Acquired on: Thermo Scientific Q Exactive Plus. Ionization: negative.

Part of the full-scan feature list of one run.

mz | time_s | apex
342.2650 | 831 | 4.7e5
449.3119 | 831 | 3.7e5
337.1428 | 831 | 3.6e5
656.2504 | 831 | 2.1e5
853.2317 | 831 | 9.8e4
269.2123 | 832 | 1.9e5
249.1497 | 832 | 1.5e5
384.2753 | 832 | 1.5e5
84.0077 | 832 | 1.4e5
360.2756 | 833 | 2.0e5
399.2863 | 833 | 1.3e5
917.2481 | 833 | 1.0e5
560.3590 | 833 | 2.1e5
457.3323 | 833 | 1.3e5
543.3310 | 833 | 1.3e5
981.2458 | 833 | 9.6e4
84.9907 | 834 | 5.5e5
446.3274 | 834 | 2.1e5
462.1805 | 834 | 1.5e5
353.2123 | 835 | 5.4e5
144.9234 | 835 | 5.3e5
356.1867 | 835 | 2.0e5
435.2338 | 835 | 2.3e5
406.2574 | 835 | 2.1e5
569.3324 | 835 | 1.2e5
621.5067 | 836 | 7.6e5
412.3430 | 836 | 7.0e5
507.2727 | 836 | 6.3e5
527.3041 | 836 | 4.2e5
399.1839 | 836 | 4.2e5
300.2555 | 836 | 3.6e5
509.3854 | 836 | 3.0e5
342.2646 | 836 | 2.9e5
409.2958 | 836 | 1.5e5
579.4264 | 836 | 1.3e5
365.2695 | 836 | 1.3e5
513.2529 | 836 | 1.3e5
529.3515 | 836 | 1.1e5
463.3788 | 836 | 1.1e5
589.4475 | 836 | 1.0e5
691.5390 | 836 | 9.9e4
83.5121 | 837 | 1.0e6
231.9316 | 837 | 8.0e5
515.3372 | 837 | 7.5e5
535.4004 | 837 | 6.3e5
481.3535 | 837 | 5.5e5
83.6236 | 837 | 5.4e5
461.3271 | 837 | 4.7e5
769.6204 | 837 | 4.7e5
537.3197 | 837 | 4.5e5
773.5920 | 837 | 4.5e5
533.3846 | 837 | 4.4e5
489.3585 | 837 | 4.4e5
384.2755 | 837 | 3.9e5
83.5107 | 837 | 3.9e5
478.2936 | 837 | 3.4e5
386.2914 | 837 | 3.3e5
697.5380 | 837 | 3.1e5
525.3066 | 837 | 3.1e5
463.3433 | 837 | 2.6e5
475.2156 | 837 | 2.4e5
83.6222 | 837 | 2.0e5
509.4573 | 837 | 1.9e5
487.3428 | 837 | 1.7e5
531.3687 | 837 | 1.7e5
602.4456 | 837 | 1.7e5
459.3117 | 837 | 1.5e5
440.1862 | 837 | 1.5e5
362.2546 | 837 | 1.5e5
187.9418 | 837 | 1.4e5
265.1476 | 837 | 1.3e5
435.3116 | 837 | 1.3e5
114.9340 | 837 | 1.2e5
552.3991 | 837 | 1.2e5
561.4156 | 837 | 1.2e5
495.3091 | 837 | 1.1e5
413.0941 | 837 | 1.1e5
581.4417 | 837 | 1.0e5
411.2669 | 838 | 2.0e5
727.4118 | 838 | 1.5e5
97.4391 | 838 | 1.5e5
98.9390 | 838 | 1.2e5
460.3058 | 838 | 9.8e4
562.2233 | 838 | 9.6e4
433.2956 | 838 | 5.9e5
481.2805 | 838 | 2.8e5
505.2240 | 839 | 2.0e5
474.2858 | 839 | 1.7e5
361.2383 | 839 | 1.5e5
411.3117 | 839 | 9.4e4
479.3011 | 840 | 2.8e5
146.9659 | 840 | 1.4e5
563.3429 | 841 | 1.1e5
407.2913 | 841 | 6.2e5
480.3091 | 841 | 5.9e5
437.2542 | 841 | 3.9e5
515.3374 | 841 | 3.5e5
358.2517 | 841 | 3.3e5
385.2703 | 841 | 1.5e5
333.2069 | 841 | 1.0e5
360.2486 | 841 | 9.7e4
419.2800 | 842 | 3.0e5
309.1740 | 843 | 8.1e5
451.3274 | 844 | 3.7e5
257.2122 | 844 | 2.1e5
490.3385 | 844 | 1.4e5
269.2122 | 844 | 1.2e5
393.2281 | 845 | 4.2e5
365.2308 | 845 | 2.5e5
343.2488 | 845 | 2.3e5
437.3269 | 845 | 1.4e5
397.1685 | 845 | 9.5e4
295.2278 | 846 | 2.7e5
319.2278 | 847 | 4.7e5
271.2280 | 847 | 1.3e5
404.2441 | 847 | 1.3e5
146.9386 | 847 | 1.1e5
568.3618 | 848 | 6.3e5
106.0410 | 848 | 5.7e5
190.9285 | 848 | 2.1e5
151.9964 | 848 | 2.1e5
180.9732 | 848 | 1.5e5
248.9605 | 848 | 1.3e5
287.9714 | 848 | 1.2e5
349.2020 | 849 | 5.7e5
418.2961 | 849 | 1.6e5
219.9839 | 849 | 1.1e5
220.1469 | 850 | 8.2e5
375.2751 | 850 | 1.7e5
419.3012 | 851 | 1.8e5
339.2152 | 851 | 1.7e5
356.2807 | 852 | 1.5e5
463.3277 | 852 | 1.2e5
373.1632 | 852 | 6.7e5
412.1741 | 852 | 2.7e5
461.3633 | 852 | 1.7e5
351.1814 | 852 | 1.3e5
441.1506 | 852 | 9.7e4
477.3431 | 854 | 8.4e5
516.3542 | 854 | 2.9e5
405.3015 | 855 | 1.1e5
488.3018 | 856 | 4.1e5
523.3640 | 856 | 2.0e5
471.2727 | 856 | 1.9e5
510.2835 | 856 | 1.2e5
483.2729 | 856 | 4.4e5
493.3535 | 856 | 2.0e5
621.4005 | 856 | 9.8e4
464.3143 | 857 | 3.7e5
313.2749 | 857 | 3.3e5
521.3329 | 857 | 2.9e5
560.3437 | 857 | 1.8e5
356.1865 | 857 | 1.5e5
524.2991 | 858 | 2.8e5
312.2543 | 858 | 2.4e5
173.9784 | 858 | 1.1e5
84.9907 | 859 | 6.2e5
152.9781 | 859 | 1.4e5
251.9481 | 859 | 1.1e5
297.2433 | 859 | 5.4e5
519.2404 | 859 | 1.1e5
497.2576 | 860 | 9.9e5
606.2409 | 860 | 1.1e5
577.3743 | 860 | 9.4e4
191.0074 | 861 | 3.1e5
509.3848 | 862 | 2.7e5
344.2807 | 863 | 2.6e5
451.2701 | 863 | 1.0e5
785.6011 | 863 | 9.9e4
537.4163 | 863 | 3.0e5
351.2028 | 864 | 6.2e5
390.2137 | 864 | 1.1e5
305.1973 | 864 | 9.8e4
547.3483 | 865 | 3.2e5
586.3595 | 865 | 1.4e5
339.2150 | 866 | 1.0e6
378.2259 | 866 | 6.0e5
543.4628 | 866 | 3.2e5
344.2440 | 866 | 2.9e5
555.2841 | 866 | 2.0e5
317.2330 | 866 | 1.3e5
407.2025 | 866 | 1.1e5
565.4447 | 866 | 9.8e4
623.4157 | 867 | 5.5e5
106.0409 | 867 | 4.1e5
461.3270 | 867 | 3.0e5
471.3475 | 867 | 2.1e5
507.3322 | 867 | 1.8e5
510.3881 | 867 | 1.0e5
583.5134 | 867 | 1.0e5
407.2437 | 868 | 1.2e5
285.2435 | 868 | 9.8e5
373.2745 | 870 | 1.3e5
169.0254 | 870 | 9.5e5
327.1267 | 870 | 2.8e5
582.5100 | 870 | 2.7e5
270.9426 | 870 | 2.5e5
346.1006 | 870 | 1.1e5
599.5002 | 870 | 1.0e5
124.0015 | 871 | 6.4e5
327.2328 | 871 | 3.5e5
621.5207 | 871 | 2.3e5
132.8678 | 871 | 1.2e5
526.1239 | 871 | 1.3e5
487.1130 | 871 | 1.3e5
327.2904 | 872 | 3.6e5
370.2961 | 873 | 8.5e5
409.3071 | 873 | 1.9e5
417.3009 | 875 | 6.7e5
163.1126 | 875 | 2.1e5
424.2493 | 875 | 1.0e5
353.2002 | 876 | 3.4e5
517.3898 | 876 | 1.7e5
107.0362 | 876 | 1.2e5
473.3119 | 876 | 1.1e5
497.2180 | 876 | 1.0e5
116.9284 | 877 | 8.5e5
298.0056 | 877 | 1.2e5
327.2904 | 878 | 5.0e5
483.2726 | 878 | 8.8e5
297.2434 | 878 | 1.5e5
303.2328 | 880 | 1.1e5
453.3947 | 881 | 1.8e5
640.4982 | 881 | 1.5e5
392.3168 | 882 | 1.1e5
83.0250 | 883 | 1.6e5
145.0514 | 883 | 1.2e5
131.0357 | 883 | 1.2e5
639.4949 | 883 | 3.3e5
196.0363 | 884 | 2.1e5
585.3430 | 884 | 1.5e5
607.3847 | 885 | 2.2e5
562.3746 | 886 | 1.1e5
341.1425 | 886 | 1.0e5
471.3326 | 887 | 1.3e5
231.9317 | 888 | 5.9e5
101.9337 | 888 | 4.4e5
116.9208 | 888 | 4.1e5
99.9258 | 888 | 3.0e5
285.2435 | 888 | 3.0e5
145.9236 | 888 | 2.6e5
117.9286 | 888 | 2.1e5
507.3326 | 888 | 1.9e5
113.9261 | 888 | 1.8e5
98.9391 | 888 | 1.8e5
377.2727 | 888 | 1.6e5
187.9419 | 888 | 1.2e5
142.9289 | 888 | 1.1e5
398.1321 | 888 | 9.4e4
379.1581 | 888 | 3.7e5
106.0410 | 889 | 6.0e5
134.8946 | 889 | 1.8e5
645.5421 | 889 | 1.2e5
421.2265 | 890 | 3.1e5
461.3271 | 890 | 2.3e5
628.5519 | 890 | 2.2e5
586.5051 | 890 | 9.6e4
391.2620 | 890 | 1.3e5
431.3164 | 890 | 1.0e5
511.4007 | 891 | 1.1e5
429.1950 | 892 | 1.3e5
106.0410 | 892 | 5.5e5
475.3427 | 892 | 2.4e5
397.2264 | 892 | 2.2e5
132.8678 | 892 | 1.4e5
365.2463 | 892 | 9.6e4
354.3013 | 893 | 2.1e5
383.3530 | 893 | 1.2e5
479.3587 | 893 | 1.8e5
503.2140 | 893 | 1.1e5
584.2203 | 893 | 1.0e5
606.2411 | 894 | 4.6e5
667.5628 | 894 | 1.7e5
299.2591 | 896 | 9.4e5
325.1842 | 897 | 8.3e5
375.1847 | 897 | 2.2e5
191.0075 | 898 | 3.2e5
653.3011 | 900 | 1.0e5
169.0255 | 901 | 4.0e5
402.3013 | 901 | 1.2e5
298.0057 | 901 | 1.2e5
106.0410 | 903 | 7.5e5
483.3149 | 903 | 2.4e5
84.9907 | 904 | 5.1e5
168.9867 | 904 | 1.0e5
343.2277 | 905 | 5.1e5
368.3167 | 906 | 2.8e5
106.0409 | 907 | 6.9e5
169.0255 | 909 | 4.1e5
116.9208 | 909 | 2.6e5
666.2077 | 909 | 1.1e5
299.2590 | 910 | 8.2e5
124.0015 | 910 | 7.1e5
101.9808 | 910 | 4.6e5
384.2753 | 910 | 1.3e5
481.1569 | 911 | 1.2e5
389.3022 | 912 | 1.4e5
411.3228 | 912 | 1.3e5
146.9659 | 913 | 2.6e5
362.2832 | 913 | 9.8e4
116.9284 | 913 | 6.6e5
355.3218 | 914 | 3.8e5
372.3118 | 914 | 1.2e5
394.3324 | 914 | 3.6e5
517.3898 | 914 | 1.5e5
586.5050 | 914 | 1.5e5
463.3429 | 914 | 1.4e5
107.0362 | 914 | 1.3e5
699.5201 | 914 | 1.2e5
354.3012 | 914 | 1.1e5
131.0362 | 914 | 9.6e4
116.9284 | 915 | 9.8e5
231.9316 | 915 | 6.1e5
116.9208 | 915 | 4.4e5
101.9337 | 915 | 4.2e5
521.3822 | 915 | 2.3e5
339.1998 | 915 | 1.7e5
265.1479 | 915 | 1.7e5
479.4104 | 915 | 1.6e5
509.2883 | 915 | 1.5e5
87.0435 | 915 | 1.4e5
142.9289 | 915 | 1.2e5
87.0451 | 915 | 1.0e5
255.2329 | 915 | 4.4e5
355.1582 | 915 | 3.7e5
187.9418 | 915 | 1.2e5
301.2383 | 915 | 1.2e5
383.3511 | 915 | 1.0e5
616.5153 | 916 | 1.7e5
481.1569 | 916 | 1.3e5
616.4615 | 916 | 1.1e5
539.4325 | 916 | 1.1e5
507.3688 | 916 | 1.0e5
567.4628 | 916 | 9.9e4
106.0410 | 916 | 8.7e5
84.0090 | 916 | 8.5e5
537.4160 | 916 | 3.5e5
589.4472 | 916 | 1.7e5
145.0518 | 916 | 1.5e5
473.3634 | 916 | 1.4e5
325.2747 | 916 | 1.4e5
719.5464 | 916 | 1.2e5
462.3711 | 916 | 1.1e5
124.0015 | 918 | 1.8e5
84.9907 | 918 | 1.2e5
101.9808 | 918 | 9.8e4
84.0090 | 919 | 8.4e5
146.9659 | 919 | 1.3e5
116.9284 | 921 | 4.5e5
281.2485 | 921 | 2.6e5
511.4002 | 921 | 1.1e5
565.4471 | 921 | 1.1e5
106.0410 | 921 | 7.5e5
467.2776 | 921 | 6.3e5
653.3010 | 921 | 2.2e5
381.1737 | 921 | 2.1e5
90.0097 | 921 | 1.0e5
84.0090 | 922 | 8.8e5
106.0410 | 924 | 7.1e5
511.4003 | 925 | 1.2e5
573.4524 | 926 | 5.9e5
571.4366 | 926 | 4.6e5
593.4787 | 926 | 2.7e5
591.4630 | 926 | 2.6e5
541.3205 | 926 | 1.8e5
519.4056 | 926 | 1.1e5
183.9343 | 927 | 5.2e5
106.0410 | 927 | 7.6e5
337.2055 | 927 | 2.1e5
84.9907 | 929 | 1.2e5
90.0097 | 929 | 9.5e4
124.0015 | 931 | 2.1e5
191.0075 | 931 | 1.0e5
101.9808 | 931 | 9.9e4
106.0410 | 932 | 6.5e5
169.0254 | 933 | 4.8e5
497.2942 | 935 | 1.0e5
106.0410 | 936 | 8.0e5
653.5113 | 938 | 2.5e5
106.0410 | 938 | 5.2e5
457.2264 | 939 | 3.3e5
116.9284 | 939 | 1.9e5
90.0097 | 942 | 1.8e5
145.0517 | 942 | 1.1e5
144.9234 | 943 | 7.7e5
124.0015 | 943 | 1.7e5
106.0410 | 944 | 8.2e5
511.3099 | 946 | 1.5e5
131.0364 | 948 | 1.6e5
90.0097 | 948 | 1.4e5
145.0520 | 948 | 1.2e5
107.0363 | 948 | 1.1e5
577.3744 | 949 | 1.2e5
106.0410 | 951 | 7.7e5
144.9234 | 952 | 8.9e5
561.3795 | 952 | 1.4e5
169.0255 | 953 | 6.8e5
124.0015 | 954 | 1.4e5
453.3950 | 954 | 2.8e5
106.0410 | 955 | 4.4e5
